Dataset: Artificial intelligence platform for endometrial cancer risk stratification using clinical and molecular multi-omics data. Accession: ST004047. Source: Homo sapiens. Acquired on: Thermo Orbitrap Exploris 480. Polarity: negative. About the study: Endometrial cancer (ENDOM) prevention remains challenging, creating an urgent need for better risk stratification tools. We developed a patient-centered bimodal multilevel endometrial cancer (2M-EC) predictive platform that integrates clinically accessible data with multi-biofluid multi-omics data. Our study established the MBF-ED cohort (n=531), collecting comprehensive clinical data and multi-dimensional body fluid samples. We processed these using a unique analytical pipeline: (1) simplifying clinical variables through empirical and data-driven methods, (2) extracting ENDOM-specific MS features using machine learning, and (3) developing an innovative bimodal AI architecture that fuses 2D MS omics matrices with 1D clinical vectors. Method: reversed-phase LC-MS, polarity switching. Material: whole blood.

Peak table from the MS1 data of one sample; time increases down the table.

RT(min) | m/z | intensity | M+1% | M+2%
5.23 | 291.083 | 4.7e6 | - | -
5.23 | 144.045 | 2.7e6 | - | -
5.23 | 92.928 | 2.6e6 | - | -
5.23 | 279.048 | 2.0e6 | 13 | -
5.23 | 94.925 | 1.6e6 | - | -
5.23 | 116.972 | 1.5e6 | - | -
5.23 | 340.000 | 1.5e6 | - | -
5.23 | 313.065 | 1.3e6 | - | -
5.23 | 126.905 | 8.9e5 | - | -
5.23 | 335.047 | 8.2e5 | - | -
5.23 | 349.000 | 6.4e5 | - | -
5.23 | 710.349 | 5.7e5 | 95 | -
5.24 | 311.054 | 9.5e5 | - | -
5.24 | 583.094 | 8.4e5 | - | -
5.25 | 415.064 | 6.3e6 | 19 | -
5.25 | 101.061 | 2.6e6 | 7 | -
5.25 | 473.070 | 1.8e6 | 16 | -
5.25 | 217.048 | 9.1e5 | - | -
5.25 | 435.037 | 6.6e5 | - | -
5.25 | 282.999 | 6.5e5 | - | -
5.26 | 337.054 | 6.4e5 | - | -
5.26 | 181.051 | 6.0e5 | - | -
5.27 | 165.041 | 2.1e6 | - | -
5.27 | 78.959 | 9.2e5 | - | -
5.28 | 112.986 | 2.4e6 | - | -
5.28 | 182.989 | 1.2e6 | - | -
5.28 | 282.023 | 1.0e6 | - | -
5.28 | 197.046 | 9.7e5 | - | -
5.28 | 381.076 | 5.7e5 | - | -
5.30 | 279.019 | 1.6e6 | - | -
5.31 | 83.025 | 1.3e6 | - | -
5.32 | 543.281 | 4.3e6 | 28 | 6
5.32 | 696.771 | 2.1e6 | 77 | -
5.32 | 273.124 | 1.8e6 | 21 | -
5.32 | 271.082 | 1.1e6 | - | -
5.32 | 716.852 | 8.3e5 | 90 | -
5.32 | 473.145 | 6.4e5 | - | -
5.33 | 299.061 | 3.0e6 | 16 | -
5.33 | 318.075 | 1.6e6 | 20 | -
5.33 | 183.066 | 1.5e6 | - | -
5.33 | 168.043 | 6.8e5 | - | -
5.34 | 256.059 | 6.5e6 | 12 | -
5.34 | 130.066 | 6.2e6 | 8 | -
5.34 | 196.038 | 1.2e6 | - | -
5.34 | 232.015 | 1.2e6 | - | -
5.34 | 278.041 | 1.0e6 | - | -
5.34 | 371.101 | 8.5e5 | - | -
5.34 | 332.045 | 5.5e5 | - | -
5.35 | 124.007 | 1.5e6 | - | -
5.35 | 167.108 | 8.3e5 | - | -
5.35 | 508.278 | 7.0e5 | 29 | -
5.36 | 291.083 | 6.2e6 | - | -
5.36 | 519.114 | 2.5e6 | 24 | -
5.36 | 340.000 | 1.6e6 | 17 | -
5.36 | 313.065 | 1.5e6 | - | -
5.36 | 335.047 | 9.6e5 | - | -
5.36 | 347.003 | 7.0e5 | - | -
5.36 | 335.023 | 6.8e5 | - | -
5.37 | 539.250 | 3.4e6 | 27 | -
5.37 | 365.125 | 1.6e6 | 20 | -
5.37 | 459.151 | 1.1e6 | 26 | -
5.39 | 623.268 | 1.6e6 | 34 | -
5.39 | 101.061 | 1.4e6 | - | -
5.39 | 333.007 | 1.4e6 | 20 | -
5.39 | 563.247 | 1.1e6 | - | -
5.39 | 207.012 | 8.2e5 | - | -
5.39 | 599.224 | 7.3e5 | 33 | 41
5.40 | 157.087 | 2.9e6 | 8 | -
5.41 | 315.175 | 8.6e5 | - | -
5.41 | 361.202 | 5.5e5 | - | -
5.42 | 321.136 | 4.3e6 | 21 | -
5.42 | 243.124 | 1.3e6 | 15 | -
5.42 | 292.087 | 7.7e5 | - | -
5.42 | 233.043 | 6.8e5 | - | -
5.43 | 206.007 | 2.4e6 | - | -
5.43 | 405.177 | 2.4e6 | 23 | -
5.43 | 265.048 | 2.1e6 | 17 | -
5.43 | 96.970 | 1.7e6 | - | -
5.43 | 125.097 | 1.6e6 | - | -
5.43 | 527.286 | 1.4e6 | 34 | -
5.43 | 178.988 | 1.4e6 | - | -
5.43 | 78.959 | 1.1e6 | - | -
5.43 | 533.237 | 9.9e5 | 34 | -
5.43 | 112.986 | 9.6e5 | - | -
5.43 | 132.030 | 7.3e5 | - | -
5.43 | 263.041 | 6.5e5 | 23 | -
5.44 | 269.151 | 3.8e6 | 15 | -
5.44 | 439.161 | 2.2e6 | 23 | -
5.44 | 96.960 | 1.3e6 | - | -
5.44 | 341.071 | 1.2e6 | 18 | -
5.44 | 213.113 | 8.6e5 | - | -
5.44 | 245.139 | 7.8e5 | - | -
5.45 | 209.080 | 6.1e6 | 12 | -
5.45 | 213.015 | 1.2e6 | - | -
5.45 | 165.092 | 6.4e5 | - | -
5.46 | 617.737 | 9.0e5 | 61 | -
5.47 | 168.103 | 1.6e6 | - | -
5.47 | 225.077 | 1.6e6 | 14 | -
5.47 | 447.206 | 7.4e5 | 22 | -
5.48 | 223.028 | 1.1e6 | - | -
